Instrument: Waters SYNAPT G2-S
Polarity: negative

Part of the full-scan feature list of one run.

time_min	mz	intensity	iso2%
7.39	367.211	3.4e2	-
7.39	533.236	3.1e2	-
7.39	955.456	3.0e2	-
7.39	113.024	3.0e2	-
7.39	281.140	2.9e2	-
7.40	380.974	3.6e3	11
7.40	525.035	3.0e3	-
7.40	353.124	2.2e3	-
7.40	285.039	1.6e3	-
7.40	501.166	1.1e3	-
7.40	344.153	8.7e2	-
7.40	377.196	8.6e2	-
7.40	301.017	5.8e2	-
7.40	268.038	5.4e2	-
7.40	541.026	4.2e2	-
7.40	481.174	2.8e2	-
7.40	283.988	2.8e2	-
7.42	1067.543	3.8e3	19
7.42	407.008	1.8e3	-
7.42	193.086	8.1e2	-
7.42	470.184	6.1e2	-
7.42	447.239	5.2e2	-
7.42	314.055	3.4e2	-
7.44	1113.550	3.6e3	20
7.44	1135.536	4.8e2	-
7.44	561.256	2.8e2	-
7.44	267.031	2.4e2	-
7.46	284.032	1.4e3	-
7.46	319.117	7.1e2	-
7.46	411.979	6.3e2	-
7.46	387.147	3.3e2	-
7.46	207.138	2.8e2	-
7.46	381.187	2.3e2	-
7.47	525.247	2.2e3	-
7.47	207.069	8.6e2	-
7.47	239.165	4.8e2	-
7.47	293.178	4.0e2	-
7.47	371.243	2.4e2	-
7.47	1027.513	2.3e2	-
7.47	141.055	2.3e2	-
7.47	376.996	2.1e2	-
7.49	174.956	6.6e2	-
7.49	277.141	4.0e2	-
7.49	778.376	3.9e2	-
7.49	400.995	3.8e2	-
7.51	1037.535	1.5e3	-
7.51	290.143	1.1e3	-
7.51	300.059	1.1e3	-
7.51	349.039	8.3e2	-
7.51	233.119	7.6e2	-
7.51	637.300	5.2e2	-
7.51	357.142	4.9e2	-
7.51	793.345	4.0e2	-
7.54	349.166	1.9e3	-
7.54	329.107	1.7e3	-
7.54	353.108	5.6e2	-
7.54	367.178	3.7e2	-
7.54	527.032	2.9e2	-
7.54	400.086	2.7e2	-
7.54	254.053	2.4e2	-
7.55	183.103	1.4e3	-
7.55	379.211	4.3e2	-
7.55	403.178	3.2e2	-
7.55	353.103	3.0e2	-
7.55	529.062	2.7e2	-
7.55	218.997	2.3e2	-
7.57	351.181	1.5e3	-
7.57	313.109	6.7e2	-
7.57	365.035	6.3e2	-
7.57	358.134	5.9e2	-
7.57	313.239	4.7e2	-
7.57	277.108	3.5e2	-
7.57	405.192	2.7e2	-
7.57	349.202	2.7e2	-
7.57	299.185	2.4e2	-
7.59	395.208	5.7e2	-
7.59	314.107	4.3e2	-
7.59	499.220	3.0e2	-
7.59	809.402	3.0e2	-
7.60	389.270	1.0e3	-
7.60	359.063	8.0e2	-
7.60	383.207	3.0e2	-
7.62	365.031	5.6e2	-
7.62	315.254	4.5e2	-
7.62	153.018	3.1e2	-
7.64	361.166	6.6e2	-
7.64	199.996	6.5e2	-
7.64	335.187	4.2e2	-
7.64	321.044	3.7e2	-
7.64	793.394	3.3e2	-
7.66	309.101	9.8e2	-
7.66	309.207	8.7e2	-
7.66	365.196	7.5e2	-
7.66	547.016	5.7e2	-
7.66	809.391	2.6e2	-
7.66	581.254	2.4e2	-
7.67	615.355	1.8e3	-
7.67	343.213	9.7e2	-
7.67	309.170	7.5e2	-
7.67	311.150	4.9e2	-
